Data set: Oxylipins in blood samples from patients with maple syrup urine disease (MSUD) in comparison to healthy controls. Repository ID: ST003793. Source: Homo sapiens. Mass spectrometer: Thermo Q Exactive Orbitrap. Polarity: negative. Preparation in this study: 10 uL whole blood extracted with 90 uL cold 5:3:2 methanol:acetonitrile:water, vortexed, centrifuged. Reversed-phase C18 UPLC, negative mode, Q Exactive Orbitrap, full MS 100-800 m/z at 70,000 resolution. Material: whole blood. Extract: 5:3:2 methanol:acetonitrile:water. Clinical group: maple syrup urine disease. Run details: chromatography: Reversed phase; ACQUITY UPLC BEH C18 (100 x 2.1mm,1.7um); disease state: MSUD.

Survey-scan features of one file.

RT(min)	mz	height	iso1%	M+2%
2.40	631.241	2.3e5	47	-
2.40	510.189	9.1e4	-	-
2.40	191.118	8.5e4	-	-
2.40	293.187	6.4e4	-	-
2.40	484.734	4.0e5	43	-
2.40	223.028	2.1e5	-	-
2.40	182.988	9.6e4	-	-
2.40	460.214	7.8e4	-	-
2.40	541.266	6.7e4	-	-
2.40	492.179	6.4e4	-	-
2.40	241.119	6.0e4	-	-
2.41	287.107	9.8e4	-	-
2.41	268.083	6.6e4	-	-
2.41	135.030	6.3e4	-	-
2.42	472.213	2.0e5	23	-
2.42	369.174	1.7e5	-	-
2.42	241.108	1.2e5	-	-
2.42	512.207	1.1e5	-	-
2.42	385.169	5.8e4	-	-
2.43	213.113	4.4e5	12	-
2.43	335.102	4.2e5	20	-
2.43	470.197	3.1e5	25	-
2.43	269.130	2.9e5	20	-
2.43	424.155	1.7e5	-	-
2.43	357.110	1.2e5	-	-
2.43	373.104	8.2e4	-	-
2.43	397.072	7.2e4	-	-
2.43	570.249	5.7e4	-	-
2.44	413.201	2.9e5	23	-
2.44	527.213	1.5e5	-	-
2.44	528.264	1.1e5	-	-
2.44	291.145	9.0e4	-	-
2.44	526.186	7.7e4	-	-
2.44	496.174	6.1e4	-	-
2.44	753.257	5.9e4	-	-
2.44	263.628	5.8e4	-	-
2.45	228.103	7.6e4	-	-
2.45	253.098	4.9e5	16	-
2.45	343.130	2.2e5	-	-
2.45	413.145	1.2e5	58	-
2.45	682.259	6.2e4	-	-
2.46	225.113	3.0e5	-	-
2.46	160.975	1.9e5	-	-
2.46	236.096	1.8e5	-	-
2.46	639.247	1.6e5	33	-
2.46	223.097	1.5e5	-	-
2.46	207.102	8.4e4	-	-
2.46	135.030	5.8e4	-	-
2.47	472.661	3.0e5	50	-
2.47	568.233	6.4e4	-	-
2.47	610.300	6.3e4	-	-
2.48	524.205	3.8e5	23	-
2.48	327.100	3.0e5	-	-
2.48	516.202	2.8e5	26	-
2.48	341.115	2.3e5	19	-
2.48	273.135	1.6e5	-	-
2.48	227.090	1.2e5	-	-
2.48	213.124	8.8e4	-	-
2.48	317.071	7.8e4	-	-
2.48	329.115	5.7e4	-	-
2.48	113.023	1.4e5	-	-
2.48	181.134	8.0e4	-	-
2.49	165.055	2.6e5	-	-
2.49	149.060	1.3e5	-	-
2.49	135.030	7.3e4	-	-
2.50	522.248	1.9e5	29	-
2.50	193.035	1.6e5	-	-
2.50	518.218	1.1e5	-	-
2.50	558.250	1.0e5	36	-
2.50	269.140	5.8e4	-	-
2.50	526.222	5.4e4	-	-
2.51	230.140	2.6e5	-	-
2.51	556.234	1.6e5	22	-
2.51	250.072	7.1e4	-	-
2.51	461.240	7.0e4	-	-
2.51	500.208	5.8e4	-	-
2.51	540.258	5.6e4	-	-
2.52	446.137	4.6e5	25	-
2.52	632.204	2.2e5	25	-
2.52	510.189	1.1e5	-	-
2.52	528.202	9.1e4	-	-
2.52	325.129	7.9e4	-	-
2.52	508.107	7.1e4	-	-
2.52	139.112	7.0e4	-	-
2.52	514.125	5.8e4	-	-
2.54	656.287	9.6e4	38	-
2.54	150.946	7.4e4	-	-
2.55	492.178	3.0e5	28	-
2.55	341.115	1.8e5	-	-
2.55	263.129	1.1e5	-	-
2.55	570.250	6.1e4	-	-
2.55	550.184	5.4e4	-	-
2.56	462.192	1.5e5	-	-
2.56	467.193	5.7e4	-	-
2.56	225.113	2.3e5	-	-
2.56	598.325	1.5e5	33	-
2.56	125.096	1.4e5	-	-
2.56	409.224	7.0e4	-	-
2.56	286.112	5.8e4	-	-
2.57	160.975	2.1e5	-	-
2.57	127.039	8.9e4	-	-
2.57	164.926	5.7e5	-	-
2.57	157.086	5.4e5	8	-
2.57	165.055	2.6e5	-	-
2.58	287.150	7.5e4	-	-
2.58	522.189	7.0e4	-	-
2.58	550.243	5.5e4	-	-
2.59	335.102	4.7e5	20	-
2.59	281.140	1.6e5	-	-
2.59	389.136	1.4e5	-	-
2.59	253.108	1.3e5	-	-
2.59	191.118	1.3e5	-	-
2.59	327.135	1.2e5	-	-
2.59	397.072	8.1e4	-	-
2.59	403.089	6.4e4	-	-
2.59	546.248	6.2e4	-	-
2.59	197.081	5.5e4	-	-
2.59	658.302	5.5e4	-	-
2.59	359.125	5.4e4	-	-
2.59	329.115	2.1e5	-	-
2.59	411.239	1.4e5	-	-
2.59	416.186	1.4e5	-	-
2.59	470.197	1.1e5	-	-
2.59	617.198	9.0e4	74	-
2.59	474.192	8.4e4	-	-
2.60	166.923	1.9e5	-	-
2.60	156.998	1.3e5	-	-
2.60	239.090	9.7e4	-	-
2.60	129.018	7.9e4	-	-
2.60	135.030	6.7e4	-	-
2.61	209.118	8.6e4	-	-
2.61	538.223	6.8e4	-	-
2.61	547.183	6.7e4	-	-
2.61	127.112	6.5e4	-	-
2.62	492.178	5.7e5	28	-
2.62	173.117	1.9e5	-	-
2.62	343.130	7.5e4	-	-
2.62	514.160	6.3e4	-	-
2.63	597.236	1.2e5	37	-
2.64	371.125	5.4e4	-	-
2.64	568.234	9.7e4	-	-
2.64	135.030	6.4e4	-	-
2.64	497.216	5.8e4	-	-
2.65	227.129	5.9e5	13	-
2.65	276.049	5.9e5	12	-
2.65	115.075	4.4e5	-	-
2.65	266.020	1.5e5	-	-
2.65	338.020	1.5e5	-	-
2.65	276.038	8.3e4	-	-
2.65	200.129	6.4e4	-	-
2.65	245.034	6.3e4	-	-
2.65	344.036	6.0e4	-	-
2.65	329.115	2.6e5	25	-
2.65	484.212	7.1e4	-	-
2.66	462.229	1.5e5	-	-
2.66	241.144	1.2e5	-	-
2.66	283.155	1.1e5	-	-
2.66	445.245	8.4e4	-	-
2.66	425.906	7.6e4	-	-
2.66	286.970	7.2e4	-	-
2.66	663.232	6.8e4	-	-
2.66	327.145	6.7e4	-	-
2.66	295.116	5.5e4	-	-
2.67	335.102	3.2e5	21	-
2.67	207.051	2.7e5	-	-
2.67	496.213	2.1e5	-	-
2.67	618.958	1.2e5	-	-
2.67	190.888	9.3e4	-	-
2.67	478.223	7.5e4	-	-
2.67	435.146	5.5e4	-	-
2.67	460.213	5.0e5	24	-
2.67	500.208	3.9e5	25	-
2.67	260.916	6.0e4	-	-
2.67	397.072	5.9e4	-	-
2.68	474.229	1.4e5	-	-
2.68	403.089	5.4e4	-	-
2.69	197.118	2.9e5	13	-
2.69	415.198	6.6e4	-	-
2.70	183.102	1.9e5	-	-
2.70	207.139	8.3e4	-	-
2.70	271.155	7.9e4	-	-
2.70	215.128	5.5e5	11	-
2.70	135.030	6.3e4	-	-
2.70	223.134	6.0e4	-	-
2.71	333.207	1.8e5	-	-
2.71	165.128	1.4e5	-	-
2.71	427.216	1.2e5	-	-
2.72	160.975	2.1e5	-	-
2.73	327.135	1.5e5	-	-
2.73	252.073	8.8e4	-	-
2.73	170.832	7.1e4	-	-
2.73	210.113	3.3e5	-	-
2.73	522.189	1.0e5	-	-
2.74	329.115	2.6e5	21	-
2.74	221.118	6.7e4	-	-
2.74	195.102	5.9e4	-	-
2.75	490.223	1.7e5	28	-
2.75	494.195	1.6e5	-	-
2.75	510.191	1.0e5	-	-
2.75	323.885	8.8e4	-	-
2.75	135.030	6.8e4	-	-
2.75	488.208	6.7e4	-	-
2.75	476.206	5.6e4	-	-
2.75	373.141	3.3e5	18	-
2.75	510.228	7.3e4	-	-
2.76	192.066	4.4e5	14	-
2.77	343.130	2.7e5	21	-
2.77	639.247	2.5e5	41	-
2.77	160.975	1.8e5	-	-
2.77	371.125	1.5e5	-	-
2.77	283.109	9.1e4	-	-
2.77	307.080	8.7e4	-	-
2.77	597.236	8.4e4	-	-
2.77	239.119	8.0e4	-	-
2.78	297.096	2.3e5	-	-
2.78	616.291	2.3e5	33	-
2.78	472.661	1.6e5	57	-
2.78	246.886	7.2e4	-	-
2.78	532.269	5.5e4	-	-
2.78	229.108	3.6e5	-	-
2.78	185.118	3.4e5	-	-
2.78	482.197	9.8e4	-	-
2.78	532.234	9.4e4	-	-
2.78	723.246	8.9e4	-	-
2.78	336.658	8.3e4	-	-
2.78	359.067	5.9e4	-	-
2.78	225.149	5.7e4	-	-
2.79	310.164	3.2e5	16	-
2.79	540.239	2.3e5	27	-
2.79	337.143	7.9e4	-	-
2.79	515.227	8.3e4	-	-
2.79	646.220	6.6e4	-	-
2.80	225.074	1.5e5	-	-
2.80	474.229	1.4e5	-	-
2.80	113.096	9.2e4	-	-
2.81	222.113	8.4e4	-	-
2.81	431.229	9.6e4	-	-
2.82	514.223	2.8e5	-	-
2.82	536.206	6.7e4	-	-
2.82	201.149	5.9e4	-	-
2.83	369.228	2.8e5	23	-
2.83	522.188	2.5e5	27	-
2.83	289.054	7.3e4	-	-
2.83	574.280	5.6e4	-	-
2.85	205.134	6.7e4	-	-
2.85	141.091	2.9e5	-	-
2.85	397.206	2.6e5	26	-
2.86	322.887	7.7e4	-	-
2.86	213.113	5.5e5	13	-
2.87	160.975	2.0e5	-	-
2.87	268.983	1.8e5	-	-
2.87	343.130	1.6e5	-	-
2.87	312.973	7.1e4	-	-
2.88	249.978	5.9e4	-	-
2.89	265.145	2.0e5	17	-
2.89	371.244	8.6e4	-	-
2.89	373.979	5.9e4	-	-
2.90	254.623	3.0e5	37	-
2.90	159.978	2.8e5	-	-
2.90	249.113	2.3e5	17	-
2.90	251.096	1.8e5	-	-
2.90	510.253	1.6e5	33	-
2.91	227.129	3.2e5	12	-
2.91	670.302	6.8e4	-	-
2.91	239.090	3.7e5	10	-
2.91	301.061	1.6e5	-	-
2.91	125.096	1.2e5	-	-
2.91	548.264	1.1e5	-	-
2.91	195.099	1.1e5	-	-
2.91	285.083	7.4e4	-	-
2.92	215.051	7.9e4	-	-
2.92	327.099	6.0e4	-	-
2.93	528.264	9.7e4	-	-
2.93	139.112	7.4e4	-	-
2.93	263.628	6.9e4	-	-
2.94	663.231	5.7e4	-	-
2.95	437.162	7.3e4	-	-
2.95	160.892	5.2e5	-	-
2.95	192.882	1.5e5	-	-
2.95	248.900	1.1e5	-	-
2.95	528.239	9.4e4	-	-
2.95	565.302	9.1e4	-	-
2.95	618.307	7.3e4	-	-
2.96	164.895	3.1e5	-	-
2.96	476.207	1.8e5	22	-
2.96	367.213	8.0e4	-	-
2.96	204.966	7.9e4	-	-
2.96	471.243	6.4e4	-	-
2.96	188.951	5.4e4	-	-
2.96	242.943	4.4e5	-	-
2.96	130.982	2.9e5	-	-
2.96	199.133	1.5e5	-	-
2.96	161.012	1.0e5	-	-
2.96	176.959	7.7e4	-	-
2.96	272.959	6.2e4	-	-
2.96	184.889	5.8e4	-	-
2.97	173.117	2.8e5	-	-
2.97	283.109	2.2e5	19	-
2.98	466.166	1.4e5	-	-
3.00	448.307	4.5e5	28	-
3.00	289.070	1.0e5	-	-
3.00	570.249	8.2e4	-	-
3.00	387.115	6.7e4	-	-
3.00	271.192	5.9e4	-	-
3.00	135.030	7.5e4	-	-
3.00	287.952	6.1e4	-	-
3.01	213.149	3.8e5	11	-
3.01	160.975	2.1e5	-	-
3.01	175.959	2.1e5	-	-
3.01	524.244	1.4e5	35	-
3.01	248.909	8.7e4	-	-
3.01	301.166	6.7e4	-	-
3.01	187.888	6.3e4	-	-
3.01	232.915	5.9e4	-	-
3.01	567.318	5.8e4	-	-
3.01	538.223	5.6e4	-	-
3.01	498.228	4.2e5	29	-
3.01	185.118	3.0e5	-	-
3.01	186.929	1.4e5	-	-
3.01	327.218	1.3e5	21	-
3.01	193.883	1.0e5	-	-
3.01	222.878	6.5e4	-	-
3.02	343.130	2.4e5	21	-
3.02	486.228	1.9e5	29	-
3.02	488.244	6.6e4	-	-
3.03	613.360	1.4e5	36	-
3.03	516.239	1.1e5	28	-
3.03	211.133	9.6e4	-	-
3.03	239.129	9.0e4	-	-
3.03	520.211	8.3e4	-	-
3.03	681.153	7.7e4	-	-
3.03	195.138	5.4e4	-	-
3.04	397.221	1.4e5	20	-
3.04	263.628	1.1e5	-	-
3.04	299.187	7.1e4	-	-
3.05	528.264	1.5e5	36	-
3.05	492.238	8.6e4	-	-
3.05	362.172	7.2e4	-	-
3.05	290.198	9.0e4	-	-
3.06	311.666	1.4e5	42	-
3.06	251.128	1.1e5	-	-
3.06	161.885	7.0e4	-	-
3.06	476.245	6.4e4	-	-
3.06	179.071	5.7e4	-	-
3.07	474.228	3.0e5	28	-
3.08	160.975	2.1e5	-	-
3.08	281.139	8.7e4	-	-
3.08	567.318	8.6e4	-	-
3.08	145.035	7.5e4	-	-
3.09	241.144	2.3e5	14	-
3.09	295.228	1.5e5	-	-
3.09	596.321	1.1e5	-	-
3.09	465.249	1.0e5	-	-
3.09	472.661	6.2e4	-	-
3.10	484.328	1.2e5	-	-
3.10	297.047	6.2e4	-	-
3.10	221.118	3.9e5	-	-
3.10	160.975	2.0e5	-	-
3.10	239.092	1.8e5	-	-
3.10	327.135	1.5e5	-	-
3.10	466.165	1.1e5	-	-
3.10	147.029	9.1e4	-	-
3.10	170.073	6.9e4	-	-
3.10	177.859	6.4e4	-	-
3.10	169.065	5.6e4	-	-
3.11	512.207	2.0e5	25	-
3.11	223.134	9.4e4	-	-
3.11	289.106	8.6e4	-	-
3.11	427.234	6.7e4	-	-
3.11	343.130	2.6e5	20	-
3.11	511.291	1.2e5	-	-
3.12	188.884	1.1e5	-	-
3.12	331.176	1.1e5	-	-
3.13	512.244	2.2e5	27	-
3.13	624.339	2.1e5	36	-
3.13	160.975	2.1e5	-	-
3.13	508.268	8.7e4	-	-
3.13	510.228	6.5e4	-	-
3.13	222.121	5.7e4	-	-
3.14	464.302	4.0e5	-	-
3.14	256.192	5.8e4	-	-
3.16	207.102	1.0e5	-	-
3.16	614.276	7.7e4	-	-
3.17	195.102	1.4e5	-	-
3.17	630.307	5.7e4	-	-
3.17	263.128	5.4e4	-	-
3.18	427.216	5.9e4	-	-
3.18	631.241	5.2e5	41	8
3.19	223.134	1.3e5	-	-
3.19	180.102	9.0e4	-	-
3.19	215.165	7.8e4	-	-
3.19	443.156	7.1e4	-	-
3.20	315.182	2.6e5	17	-
3.20	395.190	1.1e5	-	-
3.20	653.223	6.8e4	-	-
3.20	472.661	6.2e4	-	-
3.20	149.044	5.9e4	-	-
3.21	241.144	4.3e5	15	-
3.21	158.892	2.9e5	-	-
3.21	253.144	2.5e5	15	-
